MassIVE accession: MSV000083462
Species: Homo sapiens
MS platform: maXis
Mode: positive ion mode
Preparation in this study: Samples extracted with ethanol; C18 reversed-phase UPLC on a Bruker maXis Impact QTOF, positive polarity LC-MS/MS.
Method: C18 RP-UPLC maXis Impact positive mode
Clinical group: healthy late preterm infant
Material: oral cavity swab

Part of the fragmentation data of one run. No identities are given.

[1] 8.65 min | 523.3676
521.353 20
523.369 100

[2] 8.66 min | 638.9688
108.088 27
115.075 27
117.094 100
157.105 54
157.125 34
175.138 29
177.117 23
233.180 43
283.267 32
303.152 33
313.199 28
325.204 47
331.218 26
337.109 38
389.257 42
447.299 41
505.342 44
621.425 25
635.441 46
635.498 26
637.398 37
637.456 73

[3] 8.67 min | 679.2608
337.110 42
338.114 6
365.141 100
366.145 18
677.476 4

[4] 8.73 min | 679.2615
162.913 3
337.109 46
338.116 10
365.141 100
366.145 23
367.147 4
677.465 9

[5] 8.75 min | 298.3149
116.109 6
210.129 4
238.259 5
256.267 50
257.271 8
298.315 100

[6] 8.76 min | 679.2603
337.110 53
338.111 7
365.141 100
366.144 17
677.452 6

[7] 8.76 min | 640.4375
81.034 4
115.079 6
133.088 4
283.269 6
305.161 5
311.296 5
325.203 13
326.209 5
337.112 11
387.239 4
447.309 3
637.432 5
640.436 100

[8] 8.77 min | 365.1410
95.088 5
105.072 5
107.087 4
117.072 5
131.087 4
133.105 6
145.105 21
147.122 5
149.026 7
157.105 6
159.119 22
160.125 4
171.116 6
173.132 4
187.152 6
365.142 100

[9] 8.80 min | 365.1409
95.089 5
105.036 5
149.022 4
243.101 9
365.141 100

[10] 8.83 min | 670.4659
117.093 3
157.125 1
175.136 2
186.128 1
233.178 2
255.161 1
311.299 1
313.204 1
331.215 1
365.147 1
389.256 4
447.297 2
448.305 1
487.322 1
505.342 3
563.377 2
603.425 1
621.428 2
667.453 1
667.526 2
668.521 2
670.467 100

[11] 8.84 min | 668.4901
115.075 16
117.093 100
175.136 85
186.127 33
233.178 53
291.218 21
311.300 30
313.203 21
331.212 29
365.143 17
371.243 39
389.254 43
390.256 23
407.215 20
447.300 48
448.301 18
505.341 70
506.343 21
563.382 37
621.426 27
665.464 36
666.497 19

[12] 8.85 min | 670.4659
115.078 1
117.092 5
157.106 1
175.136 2
186.126 1
233.177 2
255.163 1
313.202 2
331.217 1
389.253 3
407.210 4
447.299 4
448.296 1
505.345 3
563.381 2
564.390 1
617.309 1
621.435 2
667.430 2
667.526 2
668.524 1
670.467 100

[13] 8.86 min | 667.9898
108.090 22
115.075 16
117.093 100
157.104 32
157.123 22
175.135 59
186.128 24
215.148 19
233.178 32
311.301 24
313.204 23
331.209 25
337.109 18
389.256 62
407.215 16
447.297 63
505.340 48
563.384 31
621.429 29
622.442 18
664.464 22
665.466 19

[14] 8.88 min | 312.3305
88.077 17
105.034 12
149.062 35
310.315 4
312.331 100

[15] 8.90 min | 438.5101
173.135 7
285.224 4
419.330 5
438.509 100

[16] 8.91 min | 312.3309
88.077 18
89.079 2
105.037 19
149.062 41
150.068 2
310.307 3
312.331 100

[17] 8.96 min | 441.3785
95.087 3
107.087 2
109.103 4
121.103 4
123.120 3
135.082 2
135.119 6
137.135 3
149.098 4
149.134 3
163.114 2
177.167 4
189.167 4
191.182 4
233.192 5
235.172 6
287.241 11
288.245 4
423.371 3
438.510 7
439.513 5
441.378 100

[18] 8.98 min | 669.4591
115.077 12
143.109 10
197.011 8
215.026 5
283.271 6
311.300 9
325.206 5
337.105 5
365.140 13
425.345 5
447.301 8
666.455 5
666.506 7
667.465 10
667.514 14
669.459 100

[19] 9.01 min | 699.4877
81.034 1
99.084 1
117.093 3
157.108 3
175.136 3
186.124 2
233.178 2
255.157 1
311.298 3
339.300 1
389.253 3
390.261 1
429.281 1
447.298 5
505.351 2
506.356 1
563.385 3
564.382 1
621.419 2
696.966 1
697.510 1
699.487 100

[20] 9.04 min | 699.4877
87.047 1
99.082 1
117.093 4
157.106 2
175.135 3
186.129 2
215.146 1
233.178 1
313.204 2
331.215 2
389.259 4
447.298 5
448.300 1
505.341 3
506.343 1
563.387 1
621.433 2
622.433 1
679.470 2
680.471 1
697.490 1
699.487 100

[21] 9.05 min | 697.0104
115.077 21
117.093 100
157.106 36
157.126 23
175.135 74
186.126 28
215.149 17
233.180 27
313.207 26
331.216 27
337.108 22
389.257 52
447.298 69
448.298 17
505.343 52
506.347 21
563.380 45
621.425 51
679.469 25
693.461 37
694.466 27
695.471 26

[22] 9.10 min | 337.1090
298.315 11
335.185 3
337.109 100

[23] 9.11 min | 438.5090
137.133 4
149.101 6
175.150 5
233.154 6
233.190 3
287.241 5
301.221 3
438.509 100

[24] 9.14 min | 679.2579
115.077 4
337.109 46
338.112 9
365.140 100
366.143 22
677.458 9

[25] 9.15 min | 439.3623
95.086 6
109.105 4
111.121 5
121.104 4
123.117 6
147.119 6
149.097 7
175.153 6
191.114 4
233.191 5
287.245 10
301.221 7
439.361 100

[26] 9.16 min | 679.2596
337.108 50
338.112 7
365.140 100
366.142 25
367.146 4
677.454 9

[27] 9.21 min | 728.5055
115.076 1
117.093 5
157.105 2
175.135 3
184.073 1
186.127 3
233.177 2
313.203 1
331.215 2
337.107 2
389.252 3
390.259 1
447.300 4
505.340 3
506.340 1
563.390 3
621.427 3
622.427 1
679.469 2
724.977 2
725.482 1
728.508 100

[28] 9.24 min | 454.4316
71.086 4
85.105 3
93.072 5
121.103 4
138.129 44
149.060 7
166.124 30
184.136 60
185.140 8
268.303 16
270.318 100
271.322 18
408.423 27
409.425 7
436.420 29
437.428 9
452.529 7

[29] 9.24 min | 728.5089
81.032 1
117.094 4
157.105 2
175.137 3
186.126 2
215.149 1
233.179 2
313.203 2
331.211 1
371.248 1
389.258 4
447.299 4
448.303 1
505.339 4
563.384 3
564.383 1
621.423 3
622.428 1
679.462 2
680.476 1
724.976 1
728.507 100

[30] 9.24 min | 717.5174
99.082 16
108.087 18
115.077 30
117.093 100
157.104 37
157.125 29
175.135 99
186.126 29
233.177 35
313.202 38
331.212 35
389.256 81
390.259 17
447.296 83
448.301 19
487.328 16
505.341 64
563.381 59
564.389 24
603.420 16
621.425 53
679.469 39

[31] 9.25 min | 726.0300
115.077 35
117.092 100
157.105 56
175.135 93
186.127 55
233.177 64
255.161 20
291.220 24
313.202 35
331.214 27
337.111 21
371.242 24
389.259 84
390.258 21
447.299 91
505.342 68
563.383 80
564.379 22
621.430 70
679.468 51
723.401 53
724.486 24

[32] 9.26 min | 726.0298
115.077 33
117.093 100
157.105 38
157.125 18
175.136 59
186.128 38
233.176 44
313.204 28
331.213 27
337.107 67
371.244 19
389.252 53
447.297 90
448.301 17
505.340 59
563.383 52
564.387 23
621.422 37
679.465 39
723.402 33
724.398 19
724.483 17

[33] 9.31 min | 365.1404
243.103 7
365.141 100

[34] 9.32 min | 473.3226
249.071 17
305.133 45
306.137 9
361.198 100
362.202 22
417.261 18
418.267 5
473.326 3

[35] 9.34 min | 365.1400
243.105 5
365.141 100

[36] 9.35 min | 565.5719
281.299 16
282.283 87
283.284 19
299.310 26
300.312 6
309.331 19
310.315 100
311.319 24
327.341 32
328.344 5
563.394 3
565.569 10

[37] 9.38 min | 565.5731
281.300 12
282.283 100
283.286 20
299.309 28
300.311 6
309.330 16
310.259 3
310.314 93
311.317 23
327.341 28
328.344 6
565.577 8

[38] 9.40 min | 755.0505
99.080 21
108.088 21
117.092 100
157.107 28
157.124 35
175.136 60
184.076 94
186.126 89
215.148 32
233.178 59
291.220 29
365.146 19
389.253 74
447.295 66
505.340 50
506.340 34
563.384 50
621.423 64
679.469 20
680.473 20
737.507 29
753.482 20

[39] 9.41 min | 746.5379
99.082 14
115.077 13
117.093 54
137.110 11
157.123 19
175.135 36
184.075 100
186.127 10
233.178 25
331.213 11
389.261 16
445.278 9
447.299 34
448.301 9
505.338 16
506.338 7
563.384 16
564.388 8
621.424 15
622.429 9
679.471 17
738.517 7

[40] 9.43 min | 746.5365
99.082 18
108.087 15
115.078 29
117.092 73
157.108 13
157.125 21
175.136 61
184.075 100
186.126 21
233.178 26
313.199 16
331.213 17
389.256 49
447.295 68
448.301 13
505.343 38
506.342 12
563.381 44
621.424 29
679.467 29
680.474 12
737.509 22

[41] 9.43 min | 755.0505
99.082 43
108.088 20
115.076 22
117.093 81
157.106 30
157.125 31
175.135 79
184.076 48
186.127 68
215.149 23
233.178 56
244.168 20
313.203 22
331.212 35
389.255 93
447.300 100
505.338 69
506.340 22
563.381 83
621.423 69
679.463 57
737.510 43

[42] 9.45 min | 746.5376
99.081 16
108.088 22
115.077 23
117.093 97
157.107 25
157.123 30
175.135 58
184.075 100
186.127 16
233.177 34
291.221 18
313.201 24
331.215 28
389.256 65
447.298 80
448.301 21
505.341 64
506.343 18
563.382 43
621.424 40
679.466 32
737.508 26

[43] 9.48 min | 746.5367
99.082 31
115.077 45
117.093 100
157.106 32
157.124 32
175.135 76
184.075 91
186.126 25
233.176 44
313.202 17
331.211 24
389.254 62
445.284 17
447.298 81
448.299 20
505.337 64
563.383 55
564.382 16
621.425 50
679.466 41
680.471 17
737.508 23

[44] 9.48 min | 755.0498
99.081 19
115.078 25
117.093 100
157.106 41
157.125 43
175.135 71
184.075 19
186.126 55
233.178 43
313.202 26
331.212 23
389.253 68
447.296 83
505.340 80
506.342 28
563.382 70
564.388 27
621.427 52
622.426 19
679.463 45
680.473 24
737.505 42

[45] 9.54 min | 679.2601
337.109 52
338.113 9
365.139 100
366.145 21
367.144 4
677.494 5

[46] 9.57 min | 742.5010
87.046 5
115.078 7
117.092 5
175.137 3
184.076 25
200.121 4
233.176 2
337.111 6
341.193 2
389.254 6
417.247 3
475.295 3
533.331 3
563.387 3
621.421 3
622.433 2
679.468 6
719.513 2
720.005 3
737.500 2
739.573 4
742.505 100

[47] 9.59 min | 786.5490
117.093 4
157.104 4
157.124 3
175.135 4
184.075 39
186.125 4
215.147 2
233.177 2
313.201 2
337.108 2
371.244 2
389.253 9
390.257 2
447.299 5
448.299 2
505.344 6
563.383 6
621.421 5
679.469 4
737.505 2
783.606 3
786.549 100

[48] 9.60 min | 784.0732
117.093 33
157.105 9
175.135 26
184.076 100
185.080 8
186.126 20
215.149 10
233.175 13
313.201 8
331.215 10
337.110 8
371.239 7
389.255 26
447.297 30
505.341 25
506.343 12
563.381 17
621.421 17
622.428 13
679.463 20
680.468 8
737.513 15

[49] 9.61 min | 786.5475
99.082 2
117.093 5
157.108 2
157.120 2
175.134 4
184.075 18
186.127 2
233.176 2
244.171 1
331.212 1
389.254 5
390.251 1
447.298 5
505.340 5
506.343 1
563.381 5
621.424 3
622.427 2
679.468 4
680.475 1
737.513 4
786.549 100

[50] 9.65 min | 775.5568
99.082 37
115.077 34
117.092 100
157.107 31
157.124 37
175.134 91
186.126 35
233.177 54
313.202 28
331.212 32
389.254 72
447.296 80
448.299 20
505.339 78
506.343 28
561.367 21
563.381 61
564.388 23
621.422 55
679.470 46
680.471 25
737.509 40

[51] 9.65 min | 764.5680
79.067 9
87.046 33
97.067 6
99.082 35
101.097 7
108.088 55
115.077 30
117.093 100
137.109 40
157.124 42
158.129 7
166.130 15
175.135 84
184.074 51
185.082 7
204.156 11
233.177 44
251.186 7
291.219 9
309.228 11
337.109 8
367.274 16

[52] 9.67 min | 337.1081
100.077 4
109.097 5
121.100 5
125.099 4
335.186 5
337.108 100

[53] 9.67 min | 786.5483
99.082 1
117.092 3
157.106 2
157.124 2
175.135 4
184.075 6
186.126 3
215.146 1
233.176 2
313.200 2
331.212 2
389.256 4
447.297 5
448.303 1
505.338 4
563.380 4
564.384 1
621.421 4
622.425 1
679.463 3
737.508 3
786.548 100

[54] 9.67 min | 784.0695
99.082 27
115.077 36
117.092 100
157.107 46
157.122 45
175.135 64
184.075 85
186.126 53
215.149 23
233.178 43
313.201 26
331.214 26
389.254 71
447.298 67
448.299 28
505.338 87
563.380 72
621.425 58
622.428 24
679.465 56
680.472 24
737.509 38

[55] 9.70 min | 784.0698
115.077 38
117.092 71
157.106 49
157.124 34
175.135 64
184.075 100
186.127 54
215.149 27
233.177 42
244.169 25
313.200 26
331.212 28
389.254 65
447.298 89
505.338 64
506.342 23
563.382 75
564.391 24
621.424 49
679.465 46
680.471 25
737.508 30

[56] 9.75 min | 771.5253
81.032 4
87.046 8
99.082 5
115.077 15
117.093 10
157.124 7
173.116 5
175.134 9
184.075 10
233.175 5
313.205 4
387.236 4
389.254 13
445.279 4
447.295 7
503.320 4
505.339 6
563.377 5
621.421 5
679.467 10
737.507 6
771.524 100

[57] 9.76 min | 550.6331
337.105 6
338.110 2
547.397 2
548.619 2
550.634 100

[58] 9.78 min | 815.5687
117.091 6
157.108 3
175.135 5
177.118 2
184.075 4
186.126 6
233.177 3
302.215 3
331.216 3
337.105 4
389.255 4
447.292 5
448.298 3
505.339 4
563.380 4
621.414 3
622.428 3
679.460 5
680.470 3
737.510 4
795.542 3
815.570 100

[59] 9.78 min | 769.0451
81.031 26
87.046 36
99.080 55
115.077 74
117.092 62
157.127 68
175.134 68
184.075 100
186.126 28
200.124 41
233.177 52
319.218 24
337.110 70
365.137 33
417.249 49
505.331 32
533.335 35
563.387 36
621.432 38
679.458 58
737.519 39
765.519 31

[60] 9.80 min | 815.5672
99.082 2
115.076 2
117.092 6
157.106 2
157.124 4
175.135 4
184.073 2
186.125 4
215.146 3
233.180 2
313.201 2
331.215 3
389.256 4
447.296 8
505.339 6
563.382 5
621.424 7
679.462 3
680.471 2
737.510 3
795.549 2
815.570 100

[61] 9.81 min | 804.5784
99.082 16
108.088 16
115.078 35
117.093 100
157.106 29
157.124 23
175.134 52
186.126 36
233.176 31
291.223 18
389.255 52
445.279 15
447.295 50
448.300 20
505.339 47
506.342 14
563.382 39
621.421 36
679.473 31
737.508 24
738.518 21
795.555 19

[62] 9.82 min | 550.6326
155.078 7
247.049 3
249.058 5
337.103 5
550.633 100

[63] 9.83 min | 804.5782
99.082 25
115.077 33
117.093 100
157.106 32
157.124 37
175.135 68
186.127 37
233.177 37
313.201 17
331.210 22
389.254 50
447.296 74
448.299 20
505.340 61
563.382 49
564.383 24
621.423 54
622.427 18
679.466 43
737.508 35
738.507 16
795.551 25
